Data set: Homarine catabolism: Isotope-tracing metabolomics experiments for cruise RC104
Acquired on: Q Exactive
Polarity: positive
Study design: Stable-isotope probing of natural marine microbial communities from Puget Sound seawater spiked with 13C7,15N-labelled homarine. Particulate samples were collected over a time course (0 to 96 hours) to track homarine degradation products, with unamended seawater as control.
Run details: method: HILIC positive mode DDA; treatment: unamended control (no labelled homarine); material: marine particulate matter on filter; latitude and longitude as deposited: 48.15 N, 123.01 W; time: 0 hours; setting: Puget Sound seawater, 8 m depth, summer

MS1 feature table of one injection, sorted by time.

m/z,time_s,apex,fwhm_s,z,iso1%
91.030,1222,1.9e4,18,-,-
137.056,1222,8.2e3,16,-,-
74.093,1222,7.7e3,16,-,-
315.003,1225,9.1e3,25,-,-
150.027,1225,8.8e3,68,-,-
188.923,1225,8.2e3,52,-,-
242.996,1225,7.7e3,33,-,-
123.394,1227,1.2e4,21,-,-
353.981,1227,8.8e3,14,-,-
203.006,1227,6.9e3,12,-,-
280.999,1227,6.6e3,23,-,-
156.077,1228,1.1e4,21,-,-
198.009,1229,3.2e4,24,-,-
99.056,1229,1.1e4,225,-,-
112.051,1229,1.0e4,34,-,-
178.963,1229,9.4e3,44,-,-
283.954,1229,8.7e3,65,-,-
226.053,1229,8.1e3,23,-,-
300.965,1229,7.7e3,13,-,-
73.065,1229,7.1e3,10,-,-
289.984,1229,6.6e3,10,-,-
72.085,1229,6.5e3,16,-,-
156.983,1231,3.0e4,30,-,-
60.058,1231,8.2e3,14,-,-
81.521,1232,1.1e4,15,-,-
315.998,1232,9.0e3,21,-,-
245.020,1232,7.8e3,19,-,-
213.098,1234,2.4e4,66,-,-
167.043,1234,1.3e4,91,-,-
253.952,1234,1.1e4,139,-,-
147.092,1234,9.6e3,152,-,-
196.975,1234,9.4e3,47,-,-
123.055,1234,8.5e3,11,-,-
308.957,1234,8.2e3,14,-,-
354.977,1234,7.5e3,33,-,-
324.968,1234,6.6e3,20,-,-
73.078,1234,6.6e3,8,-,-
289.958,1235,7.6e3,17,-,-
179.997,1236,2.6e4,426,-,-
159.030,1236,1.9e4,90,-,-
191.957,1236,9.1e3,32,-,-
112.087,1236,8.3e3,36,-,-
127.017,1238,9.5e3,10,-,-
544.938,1238,8.8e3,17,-,-
141.022,1238,6.9e3,14,-,-
359.138,1239,8.8e3,23,-,-
142.996,1239,7.8e3,15,-,-
374.962,1239,7.7e3,15,-,-
111.541,1239,7.7e3,17,-,-
142.048,1240,1.6e4,27,-,-
384.402,1240,1.1e4,35,-,-
181.163,1240,9.9e3,44,-,-
88.022,1240,9.2e3,14,-,-
345.915,1240,8.5e3,30,-,-
172.116,1240,8.3e3,41,-,-
179.054,1240,7.7e3,21,-,-
259.020,1240,7.1e3,66,-,-
122.970,1240,6.9e3,11,-,-
416.978,1242,9.4e3,135,-,-
649.881,1242,7.6e3,41,-,-
350.017,1242,6.9e3,12,-,-
261.946,1243,1.5e4,46,-,-
295.978,1243,7.5e3,23,-,-
186.944,1244,1.4e4,154,-,-
558.917,1244,1.2e4,26,-,-
89.060,1244,1.0e4,26,-,-
138.969,1244,9.6e3,132,-,-
184.032,1244,7.0e3,15,-,-
198.009,1246,3.5e4,11,-,-
88.089,1246,8.8e3,8,-,-
123.066,1246,7.5e3,10,-,-
232.114,1246,6.9e3,53,-,-
289.984,1246,6.6e3,9,-,-
500.948,1246,6.5e3,9,-,-
300.965,1247,9.1e3,12,-,-
234.185,1247,8.7e3,40,-,-
358.201,1247,8.2e3,36,-,-
354.977,1247,8.1e3,25,-,-
109.101,1247,8.1e3,50,-,-
104.049,1247,8.0e3,8,-,-
91.030,1248,1.7e4,44,-,-
309.953,1248,8.6e3,22,-,-
142.123,1248,7.9e3,14,-,-
73.065,1248,7.7e3,15,-,-
187.126,1250,8.5e3,80,-,-
75.094,1250,8.2e3,15,-,-
238.035,1250,6.7e3,14,-,-
180.997,1251,7.9e3,33,-,-
361.919,1251,7.5e3,27,-,-
74.101,1251,6.9e3,23,-,-
230.084,1251,6.5e3,13,-,-
151.131,1253,9.0e3,67,-,-
167.013,1253,7.3e3,19,-,-
72.085,1253,6.9e3,15,-,-
199.169,1254,1.1e4,49,-,-
280.999,1254,8.3e3,11,-,-
88.089,1254,7.7e3,11,-,-
165.064,1256,4.2e4,20,-,-
123.049,1256,3.0e4,46,-,-
343.295,1256,1.2e4,66,-,-
183.035,1256,1.1e4,84,-,-
164.080,1256,1.1e4,8,-,-
137.056,1256,9.6e3,26,-,-
149.117,1256,8.8e3,62,-,-
242.996,1256,8.6e3,45,-,-
107.086,1256,7.3e3,33,-,-
198.009,1257,3.4e4,40,-,-
142.048,1257,1.8e4,16,-,-
105.074,1257,7.1e3,18,-,-
109.076,1258,8.3e3,35,-,-
73.078,1258,7.5e3,44,-,-
156.983,1260,2.6e4,14,-,-
159.975,1260,7.8e3,27,-,-
142.048,1263,1.5e4,17,-,-
254.999,1263,9.4e3,53,-,-
172.116,1263,7.9e3,31,-,-
101.108,1263,7.9e3,10,-,-
226.024,1263,6.7e3,28,-,-
181.163,1263,6.7e3,11,-,-
165.051,1264,8.9e3,75,-,-
253.965,1265,3.9e4,486,-,-
156.983,1265,2.6e4,6,-,-
359.138,1265,1.1e4,23,-,-
142.996,1265,8.7e3,94,-,-
238.951,1265,8.3e3,38,-,-
180.997,1265,8.2e3,24,-,-
241.010,1265,7.6e3,31,-,-
181.994,1265,6.8e3,18,-,-
123.394,1267,1.3e4,84,-,-
213.281,1267,7.6e3,49,-,-
195.123,1267,7.2e3,14,-,-
187.126,1268,9.6e3,31,-,-
100.051,1268,9.6e3,80,-,-
229.072,1268,9.1e3,157,-,-
117.102,1268,8.5e3,85,-,-
144.043,1268,7.7e3,13,-,-
121.973,1268,7.4e3,20,-,-
196.975,1268,6.8e3,27,-,-
163.524,1268,6.7e3,28,-,-
304.937,1270,1.2e4,82,-,-
345.915,1270,9.5e3,35,-,-
244.934,1270,7.2e3,30,-,-
109.101,1271,8.4e3,52,-,-
344.955,1271,8.4e3,52,-,-
214.902,1271,7.9e3,20,-,-
226.180,1271,7.6e3,114,-,-
495.883,1273,7.3e3,17,-,-
74.531,1273,6.9e3,14,-,-
192.954,1273,6.8e3,30,-,-
101.079,1273,6.8e3,11,-,-
123.055,1274,7.3e3,30,-,-
539.872,1274,7.1e3,16,-,-
88.089,1275,8.4e3,16,-,-
259.008,1275,8.4e3,41,-,-
175.990,1275,8.0e3,33,-,-
300.965,1275,7.5e3,9,-,-
165.064,1277,3.9e4,13,-,-
315.003,1277,9.0e3,30,-,-
203.956,1277,7.1e3,20,-,-
237.954,1278,9.0e3,23,-,-
124.097,1278,8.5e3,21,-,-
214.902,1278,7.3e3,39,-,-
239.985,1280,3.3e4,519,-,-
319.114,1280,9.6e3,95,-,-
200.045,1280,8.8e3,9,-,-
268.977,1280,8.3e3,56,-,-
179.054,1281,9.1e3,78,-,-
183.081,1281,8.1e3,11,-,-
324.968,1281,8.0e3,13,-,-
156.077,1281,7.5e3,14,-,-
163.075,1281,7.4e3,14,-,-
137.056,1281,7.0e3,11,-,-
156.983,1283,3.0e4,38,-,-
436.342,1283,7.6e3,38,-,-
115.060,1283,7.4e3,7,-,-
166.073,1284,8.5e3,14,-,-
226.053,1285,6.8e3,21,-,-
295.978,1285,6.7e3,23,-,-
103.551,1287,1.1e4,28,-,-
88.089,1287,9.3e3,50,-,-
394.006,1287,7.0e3,27,-,-
500.948,1287,6.8e3,15,-,-
232.115,1287,6.8e3,17,-,-
167.013,1288,8.9e3,28,-,-
199.169,1288,8.7e3,18,-,-
117.066,1289,1.2e4,48,-,-
172.958,1289,8.3e3,35,-,-
230.084,1289,7.8e3,27,-,-
89.060,1292,1.1e4,74,-,-
98.989,1292,8.2e3,15,-,-
256.263,1292,6.7e3,14,-,-
434.929,1294,9.1e3,47,-,-
289.000,1294,8.9e3,41,-,-
74.531,1294,7.7e3,18,-,-
269.974,1295,9.0e3,113,-,-
358.201,1295,8.5e3,49,-,-
315.003,1295,8.3e3,18,-,-
101.035,1296,1.2e4,106,-,-
161.107,1296,8.9e3,17,-,-
495.883,1296,7.8e3,18,-,-
